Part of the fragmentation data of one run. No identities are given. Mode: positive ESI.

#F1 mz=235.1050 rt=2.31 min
```text
145.024 = 98
154.059 = 135
160.064 = 178
167.064 = 279
173.064 = 150
182.069 = 439
189.070 = 23
204.079 = 121
216.941 = 243
217.110 = 95
217.939 = 122
235.103 = 999
```

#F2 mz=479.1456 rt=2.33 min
```text
97.063 = 160
133.020 = 259
134.054 = 194
153.054 = 259
207.057 = 126
229.029 = 144
251.081 = 230
268.139 = 277
276.882 = 129
277.102 = 309
303.081 = 162
312.049 = 126
318.856 = 216
322.130 = 162
329.874 = 183
350.883 = 196
365.139 = 142
387.220 = 189
396.857 = 171
409.175 = 216
425.347 = 176
427.830 = 135
433.134 = 268
440.985 = 129
450.886 = 183
462.207 = 151
464.264 = 153
479.143 = 999
```

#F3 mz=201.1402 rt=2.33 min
```text
140.105 = 25
166.952 = 13
176.976 = 10
183.149 = 11
184.979 = 13
201.139 = 999
```

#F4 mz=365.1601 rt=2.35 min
```text
110.068 = 40
183.083 = 49
233.079 = 48
251.070 = 53
261.087 = 53
268.179 = 36
288.106 = 50
294.873 = 42
305.171 = 45
311.190 = 51
314.876 = 54
317.096 = 53
320.151 = 37
322.036 = 58
339.226 = 39
339.900 = 41
363.162 = 393
365.160 = 999
```

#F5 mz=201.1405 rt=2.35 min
```text
138.965 = 22
155.089 = 32
159.973 = 29
176.983 = 6
181.984 = 39
183.017 = 23
184.972 = 36
187.225 = 35
201.139 = 999
```

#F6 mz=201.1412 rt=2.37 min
```text
112.112 = 60
125.058 = 48
155.036 = 40
158.969 = 33
176.985 = 29
177.969 = 44
182.007 = 32
184.969 = 59
190.973 = 42
201.139 = 999
```

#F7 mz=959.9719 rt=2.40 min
```text
335.923 = 115
342.920 = 110
413.447 = 31
491.344 = 198
719.112 = 98
770.610 = 57
786.699 = 57
796.196 = 29
799.122 = 50
806.979 = 70
816.713 = 201
824.633 = 158
837.656 = 170
897.133 = 151
921.977 = 150
958.002 = 74
959.976 = 999
```

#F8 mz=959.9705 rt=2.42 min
```text
189.943 = 242
379.093 = 51
524.237 = 269
631.746 = 170
758.921 = 164
771.631 = 154
795.817 = 121
805.653 = 159
831.183 = 183
902.010 = 116
957.962 = 100
959.960 = 999
```

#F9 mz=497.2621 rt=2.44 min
```text
152.069 = 30
165.122 = 30
224.215 = 18
224.997 = 31
251.084 = 36
269.003 = 23
277.094 = 30
283.175 = 24
310.160 = 24
312.369 = 35
316.860 = 43
320.911 = 55
321.133 = 30
340.312 = 36
360.985 = 29
377.072 = 28
384.136 = 47
402.774 = 24
406.138 = 19
409.175 = 163
410.181 = 50
413.239 = 30
440.813 = 15
446.900 = 32
448.403 = 41
455.066 = 24
480.859 = 31
497.261 = 999
```

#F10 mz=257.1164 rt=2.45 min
```text
130.044 = 138
149.004 = 174
168.998 = 91
182.068 = 345
189.072 = 29
198.086 = 200
204.080 = 147
226.103 = 136
235.098 = 169
239.135 = 97
239.168 = 126
243.019 = 129
243.951 = 164
245.145 = 104
247.048 = 121
247.106 = 112
257.116 = 999
```

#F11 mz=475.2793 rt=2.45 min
```text
89.061 = 81
102.061 = 93
107.074 = 105
130.064 = 87
133.088 = 275
145.093 = 91
151.100 = 78
163.104 = 87
174.059 = 90
201.126 = 97
207.119 = 76
243.115 = 66
251.076 = 66
307.174 = 234
314.208 = 67
317.105 = 70
409.172 = 64
410.184 = 84
411.189 = 151
425.147 = 120
432.258 = 109
442.823 = 82
456.996 = 100
459.245 = 70
472.166 = 61
473.169 = 118
473.271 = 93
475.275 = 999
```

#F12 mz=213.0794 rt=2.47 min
```text
89.060 = 176
134.966 = 163
138.035 = 320
147.037 = 184
149.016 = 102
161.041 = 165
169.048 = 218
170.012 = 144
176.987 = 144
182.059 = 178
183.073 = 171
189.988 = 116
191.065 = 227
193.065 = 212
202.077 = 235
202.999 = 127
205.019 = 154
206.053 = 180
208.136 = 256
213.078 = 999
```

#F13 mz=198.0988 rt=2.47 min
```text
123.024 = 103
129.012 = 285
133.087 = 999
149.013 = 290
153.019 = 337
153.076 = 615
157.082 = 270
163.075 = 309
166.218 = 52
167.059 = 353
173.073 = 412
174.070 = 174
174.988 = 285
175.007 = 143
175.090 = 404
175.955 = 293
179.992 = 270
184.105 = 519
192.077 = 337
193.064 = 674
198.100 = 436
```

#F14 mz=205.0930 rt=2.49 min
```text
139.052 = 58
145.017 = 22
148.055 = 15
152.001 = 14
152.065 = 28
161.066 = 167
162.068 = 15
179.005 = 16
183.079 = 340
184.081 = 12
189.045 = 12
205.092 = 999
```

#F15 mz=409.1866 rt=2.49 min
```text
112.078 = 32
133.087 = 22
229.806 = 39
232.931 = 29
262.132 = 20
269.182 = 20
284.988 = 12
331.209 = 24
332.860 = 34
334.979 = 16
349.185 = 23
349.255 = 14
350.873 = 27
354.892 = 14
359.882 = 23
365.140 = 36
372.351 = 36
374.856 = 31
382.225 = 20
386.278 = 15
386.919 = 21
391.023 = 29
392.100 = 40
394.214 = 38
407.192 = 307
409.184 = 999
```

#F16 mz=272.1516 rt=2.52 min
```text
95.092 = 119
114.041 = 82
162.965 = 59
208.133 = 107
210.160 = 56
217.894 = 83
227.015 = 96
234.948 = 33
235.950 = 71
237.144 = 55
248.018 = 112
252.966 = 391
254.137 = 999
255.142 = 146
272.149 = 510
```

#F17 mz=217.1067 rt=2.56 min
```text
174.968 = 94
191.058 = 50
198.958 = 104
209.028 = 67
217.105 = 999
```

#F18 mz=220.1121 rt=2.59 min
```text
123.021 = 389
129.008 = 563
133.087 = 356
141.066 = 455
143.058 = 478
145.075 = 192
173.061 = 94
174.072 = 89
176.018 = 281
193.065 = 999
197.107 = 361
198.101 = 375
217.100 = 272
```

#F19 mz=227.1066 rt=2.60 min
```text
139.052 = 16
161.064 = 89
163.027 = 16
174.074 = 18
183.079 = 104
189.045 = 74
190.101 = 15
204.949 = 20
205.092 = 415
206.092 = 32
207.053 = 64
207.101 = 16
225.064 = 15
227.105 = 999
```

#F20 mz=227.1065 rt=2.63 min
```text
127.073 = 354
144.987 = 277
152.062 = 473
189.057 = 296
200.100 = 86
200.944 = 401
204.014 = 377
207.044 = 344
227.108 = 999
```

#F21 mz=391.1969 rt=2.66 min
```text
89.060 = 101
132.100 = 44
167.040 = 62
170.062 = 31
207.102 = 56
219.102 = 36
229.122 = 46
230.067 = 77
235.045 = 69
236.049 = 93
254.881 = 93
289.102 = 72
306.137 = 30
307.145 = 51
309.176 = 54
315.847 = 78
318.850 = 31
326.837 = 34
347.135 = 31
353.877 = 120
357.000 = 59
361.662 = 106
363.147 = 92
369.950 = 119
372.231 = 119
388.895 = 77
389.240 = 55
391.194 = 999
```

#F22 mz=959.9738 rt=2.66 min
```text
279.111 = 153
339.163 = 157
358.937 = 95
365.993 = 141
433.940 = 125
488.038 = 149
547.928 = 91
549.650 = 34
561.195 = 125
570.168 = 164
677.687 = 135
694.224 = 224
702.866 = 93
718.019 = 155
754.069 = 36
754.651 = 77
766.053 = 71
789.977 = 75
802.737 = 135
844.982 = 48
873.240 = 115
915.892 = 165
940.991 = 129
942.215 = 125
947.143 = 137
957.999 = 246
959.964 = 999
```

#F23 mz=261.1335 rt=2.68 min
```text
133.078 = 88
138.071 = 34
146.993 = 56
164.072 = 78
177.040 = 114
193.067 = 72
207.044 = 109
209.037 = 45
209.070 = 73
214.081 = 24
214.146 = 30
215.058 = 98
217.089 = 60
219.057 = 86
221.943 = 63
240.152 = 39
242.119 = 60
242.205 = 64
261.133 = 999
```

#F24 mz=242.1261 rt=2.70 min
```text
97.100 = 778
107.070 = 686
130.055 = 656
137.040 = 618
157.080 = 389
159.001 = 618
166.084 = 892
175.021 = 397
175.086 = 732
193.062 = 823
219.081 = 999
220.133 = 717
225.024 = 427
234.074 = 763
```

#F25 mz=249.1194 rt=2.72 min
```text
129.073 = 17
135.046 = 13
139.050 = 19
145.016 = 11
147.074 = 12
154.020 = 18
159.080 = 13
161.062 = 41
173.108 = 13
175.054 = 13
183.077 = 15
187.113 = 13
189.045 = 65
194.905 = 14
196.091 = 11
205.093 = 23
207.058 = 57
207.088 = 13
212.924 = 14
214.919 = 15
218.096 = 19
226.075 = 12
227.103 = 157
227.146 = 11
228.101 = 16
231.052 = 23
233.071 = 45
249.118 = 999
```

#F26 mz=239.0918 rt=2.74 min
```text
89.062 = 82
123.119 = 45
132.858 = 12
152.029 = 49
154.078 = 50
165.077 = 37
167.073 = 47
189.021 = 57
189.997 = 47
190.929 = 46
195.043 = 50
195.121 = 43
199.999 = 29
222.219 = 37
223.118 = 34
239.090 = 999
```

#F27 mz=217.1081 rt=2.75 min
```text
133.022 = 71
173.094 = 48
194.978 = 60
209.075 = 42
217.106 = 999
```

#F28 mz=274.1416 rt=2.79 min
```text
83.942 = 128
89.059 = 132
157.080 = 176
175.078 = 219
185.026 = 161
185.087 = 248
193.037 = 168
193.063 = 999
194.070 = 173
209.957 = 128
219.081 = 219
220.089 = 180
220.103 = 164
221.085 = 149
227.029 = 149
228.157 = 125
229.057 = 104
231.066 = 171
234.951 = 238
237.063 = 200
251.118 = 243
252.965 = 173
255.045 = 140
255.072 = 327
257.245 = 104
263.109 = 392
264.139 = 171
272.132 = 823
```

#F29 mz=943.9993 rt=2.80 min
```text
163.034 = 46
174.152 = 35
241.909 = 13
305.041 = 86
404.939 = 41
433.911 = 58
458.959 = 61
472.755 = 77
473.077 = 60
484.052 = 37
505.140 = 58
563.746 = 44
564.036 = 44
566.922 = 60
609.032 = 77
618.711 = 109
627.960 = 38
643.084 = 75
707.883 = 39
713.250 = 43
805.616 = 57
820.179 = 47
886.632 = 37
902.017 = 47
907.294 = 43
922.019 = 38
929.452 = 47
943.994 = 999
```

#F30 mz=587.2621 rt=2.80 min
```text
189.043 = 69
231.062 = 42
233.069 = 139
259.086 = 64
263.064 = 35
277.096 = 150
278.100 = 48
303.108 = 89
322.119 = 49
347.149 = 35
409.178 = 50
453.203 = 56
473.098 = 36
482.859 = 30
497.217 = 31
541.252 = 999
542.255 = 298
585.287 = 35
```

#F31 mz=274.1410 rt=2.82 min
```text
161.038 = 80
163.065 = 241
185.071 = 283
187.896 = 181
226.063 = 181
229.099 = 263
233.083 = 153
234.951 = 157
235.080 = 146
247.091 = 219
255.056 = 188
256.144 = 206
257.096 = 141
264.124 = 239
272.110 = 95
272.149 = 274
274.140 = 999
```

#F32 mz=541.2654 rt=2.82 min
```text
133.091 = 42
177.092 = 33
200.127 = 36
217.038 = 59
227.052 = 30
249.013 = 53
280.058 = 42
301.798 = 44
332.183 = 30
332.928 = 43
335.320 = 35
344.207 = 33
344.916 = 36
395.488 = 42
440.693 = 36
480.220 = 41
481.272 = 91
482.260 = 33
498.493 = 56
503.136 = 38
507.457 = 33
507.510 = 116
508.002 = 88
510.249 = 43
539.265 = 999
541.261 = 418
```

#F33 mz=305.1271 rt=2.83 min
```text
100.032 = 228
123.120 = 381
171.027 = 366
180.101 = 396
181.049 = 495
191.062 = 673
209.048 = 381
228.150 = 435
240.087 = 440
248.147 = 148
249.057 = 410
259.163 = 425
261.043 = 326
267.131 = 445
275.082 = 435
275.900 = 119
277.087 = 356
282.124 = 791
285.146 = 326
287.009 = 410
287.048 = 643
303.154 = 999
303.183 = 302
303.212 = 89
```

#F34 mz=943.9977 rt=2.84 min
```text
105.048 = 15
281.039 = 55
350.877 = 25
378.877 = 78
425.451 = 80
481.493 = 23
498.510 = 100
517.033 = 57
556.092 = 46
600.230 = 49
618.741 = 21
622.084 = 73
630.749 = 20
634.750 = 34
696.460 = 89
697.655 = 53
712.431 = 15
720.048 = 54
795.377 = 58
818.280 = 21
833.790 = 18
842.643 = 31
876.647 = 29
902.995 = 76
935.009 = 22
943.997 = 999
```

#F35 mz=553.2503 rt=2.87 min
```text
89.058 = 140
133.088 = 120
134.087 = 122
135.105 = 102
212.039 = 149
218.099 = 122
234.092 = 173
235.120 = 170
246.906 = 107
249.113 = 373
267.121 = 135
273.062 = 110
333.134 = 125
343.867 = 129
373.007 = 125
410.848 = 180
437.238 = 205
456.263 = 117
456.925 = 120
479.990 = 147
491.808 = 105
495.241 = 528
515.490 = 122
517.136 = 132
545.960 = 206
550.341 = 272
551.340 = 268
553.247 = 999
```

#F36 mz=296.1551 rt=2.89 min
```text
81.079 = 25
89.057 = 77
115.083 = 30
123.115 = 25
133.080 = 23
151.042 = 24
181.059 = 24
189.042 = 21
194.905 = 16
202.110 = 68
203.074 = 20
216.074 = 28
218.093 = 26
219.074 = 19
220.097 = 22
243.118 = 15
245.144 = 21
251.202 = 28
261.943 = 31
263.110 = 27
272.138 = 31
293.143 = 54
294.145 = 141
296.154 = 999
```

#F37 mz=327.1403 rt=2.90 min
```text
123.118 = 91
181.988 = 126
189.047 = 236
207.055 = 140
208.176 = 103
210.078 = 213
214.132 = 124
225.064 = 76
233.067 = 96
235.162 = 89
243.018 = 71
249.937 = 87
251.081 = 144
251.116 = 123
251.276 = 80
261.128 = 85
266.977 = 77
274.074 = 77
277.093 = 129
291.171 = 69
296.883 = 98
304.136 = 999
305.137 = 115
308.229 = 103
309.058 = 89
321.132 = 87
324.054 = 137
327.137 = 265
```

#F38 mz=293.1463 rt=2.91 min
```text
91.056 = 60
97.069 = 91
99.988 = 86
145.055 = 86
157.083 = 105
157.126 = 60
158.115 = 77
189.077 = 70
195.129 = 58
199.071 = 50
216.115 = 52
221.137 = 54
227.099 = 76
231.058 = 46
240.140 = 53
249.116 = 60
251.098 = 53
253.010 = 55
264.917 = 60
268.976 = 90
271.132 = 147
276.153 = 81
277.099 = 66
277.296 = 70
280.064 = 150
285.190 = 75
291.143 = 71
293.146 = 999
```

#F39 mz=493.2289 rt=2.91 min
```text
99.115 = 28
221.120 = 8
239.087 = 26
243.050 = 21
254.135 = 27
267.065 = 16
277.107 = 22
296.076 = 21
306.121 = 21
306.239 = 14
308.912 = 26
312.122 = 10
352.428 = 23
357.155 = 20
366.060 = 19
383.042 = 13
386.790 = 12
391.192 = 11
392.163 = 17
407.181 = 19
434.703 = 22
435.219 = 101
457.317 = 22
460.126 = 19
475.203 = 13
482.945 = 13
491.259 = 19
493.227 = 999
```

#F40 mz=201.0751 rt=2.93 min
```text
113.035 = 13
136.968 = 43
167.103 = 100
177.985 = 92
184.969 = 34
185.048 = 60
201.076 = 999
```

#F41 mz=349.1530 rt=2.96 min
```text
89.060 = 44
120.080 = 45
165.057 = 39
181.044 = 56
189.042 = 210
193.035 = 43
207.053 = 113
215.178 = 59
233.072 = 188
272.924 = 53
277.099 = 217
303.112 = 116
304.142 = 47
308.138 = 44
309.892 = 45
315.659 = 39
316.162 = 44
318.170 = 35
321.110 = 37
326.150 = 999
327.154 = 76
327.659 = 50
328.136 = 45
331.287 = 40
333.013 = 33
347.132 = 32
347.265 = 48
349.158 = 137
```

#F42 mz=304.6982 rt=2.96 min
```text
85.105 = 269
89.059 = 999
102.068 = 286
107.066 = 298
115.038 = 192
133.086 = 982
137.061 = 289
151.096 = 275
155.096 = 240
166.089 = 278
177.110 = 461
188.109 = 367
190.109 = 212
193.052 = 246
206.068 = 238
206.125 = 300
210.992 = 232
211.145 = 278
214.109 = 464
219.069 = 266
220.896 = 275
221.133 = 249
239.136 = 209
281.911 = 240
283.193 = 197
296.177 = 507
296.684 = 223
303.184 = 203
```

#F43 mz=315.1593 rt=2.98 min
```text
133.089 = 70
149.058 = 45
151.061 = 40
161.064 = 133
177.111 = 61
181.045 = 78
188.106 = 97
203.024 = 37
205.094 = 21
207.057 = 65
212.123 = 70
219.012 = 70
233.067 = 41
234.072 = 58
267.037 = 24
272.966 = 49
277.096 = 134
287.140 = 64
287.942 = 58
293.147 = 81
297.105 = 84
315.155 = 999
```

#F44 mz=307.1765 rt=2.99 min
```text
89.060 = 206
89.077 = 365
101.061 = 327
107.086 = 209
133.085 = 428
166.095 = 311
176.896 = 263
177.099 = 270
181.052 = 266
202.117 = 336
236.921 = 327
238.737 = 76
242.199 = 57
265.092 = 225
271.124 = 200
272.951 = 187
273.120 = 105
283.179 = 298
298.020 = 317
305.120 = 311
305.152 = 999
305.216 = 209
```

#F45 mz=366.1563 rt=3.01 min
```text
123.118 = 423
170.958 = 165
174.070 = 373
176.142 = 109
193.953 = 292
194.035 = 302
219.075 = 237
225.164 = 318
251.123 = 324
276.127 = 292
276.942 = 327
288.891 = 314
294.134 = 125
304.113 = 196
304.176 = 202
308.225 = 240
308.902 = 53
319.108 = 165
321.124 = 277
326.973 = 190
349.180 = 233
364.247 = 274
366.151 = 999
```

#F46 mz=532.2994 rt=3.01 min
```text
103.039 = 161
228.117 = 164
231.068 = 229
250.921 = 235
266.842 = 393
275.862 = 156
305.857 = 323
315.058 = 181
332.861 = 272
337.298 = 235
376.166 = 238
395.314 = 221
402.002 = 238
404.764 = 238
406.909 = 241
424.105 = 226
444.263 = 187
450.403 = 192
451.118 = 159
459.969 = 207
464.682 = 187
470.261 = 192
507.588 = 192
508.488 = 218
528.492 = 207
529.333 = 229
529.774 = 289
532.295 = 999
```

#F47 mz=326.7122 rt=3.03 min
```text
87.042 = 88
89.060 = 605
89.105 = 124
93.068 = 100
131.072 = 133
133.086 = 999
135.096 = 93
166.086 = 114
167.069 = 193
168.055 = 111
175.099 = 104
177.113 = 738
196.131 = 91
199.126 = 269
210.111 = 184
219.116 = 94
239.147 = 109
261.099 = 110
283.177 = 253
288.104 = 97
290.899 = 85
297.095 = 332
301.107 = 87
309.181 = 96
312.916 = 109
318.001 = 85
318.202 = 265
325.154 = 97
```

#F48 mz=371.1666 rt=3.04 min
```text
83.051 = 53
133.100 = 49
138.101 = 74
145.089 = 62
188.053 = 54
189.039 = 149
207.054 = 150
233.068 = 259
234.074 = 49
251.078 = 181
277.032 = 72
277.097 = 176
278.097 = 72
279.098 = 50
304.139 = 84
318.660 = 51
321.125 = 57
321.881 = 66
326.183 = 54
337.673 = 65
338.170 = 73
347.141 = 73
348.160 = 999
348.663 = 299
349.170 = 64
350.157 = 112
365.000 = 71
368.899 = 64
```

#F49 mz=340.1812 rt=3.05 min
```text
87.045 = 56
89.058 = 26
94.979 = 27
167.047 = 32
175.037 = 22
232.885 = 31
251.088 = 24
260.157 = 28
261.869 = 36
267.087 = 29
278.100 = 22
279.085 = 27
279.112 = 22
296.169 = 22
304.165 = 23
306.105 = 30
306.193 = 32
329.688 = 37
330.175 = 31
335.139 = 34
337.668 = 28
338.176 = 24
338.242 = 29
338.391 = 37
340.178 = 999
```

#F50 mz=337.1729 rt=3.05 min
```text
131.073 = 84
133.086 = 250
177.091 = 79
177.111 = 86
188.109 = 149
189.041 = 139
207.062 = 84
209.058 = 77
221.144 = 69
240.118 = 154
255.909 = 121
261.125 = 88
262.120 = 144
262.920 = 100
280.935 = 93
283.174 = 105
286.198 = 179
290.933 = 110
299.086 = 91
303.129 = 118
315.158 = 123
318.196 = 141
319.115 = 126
326.196 = 117
329.188 = 130
334.932 = 53
337.169 = 999
```

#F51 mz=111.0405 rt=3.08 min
```text
74.931 = 722
79.018 = 999
88.022 = 650
90.009 = 782
97.933 = 554
```

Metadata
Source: Homo sapiens
MS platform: maXis
Preparation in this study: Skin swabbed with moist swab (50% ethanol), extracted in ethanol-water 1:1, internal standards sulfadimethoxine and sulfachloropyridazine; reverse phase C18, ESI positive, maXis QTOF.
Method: C18 reverse phase, ESI positive, maXis
Material: facial skin swab
Clinical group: healthy
Extract: ethanol-water 1:1
Study: Shiseido skin samples
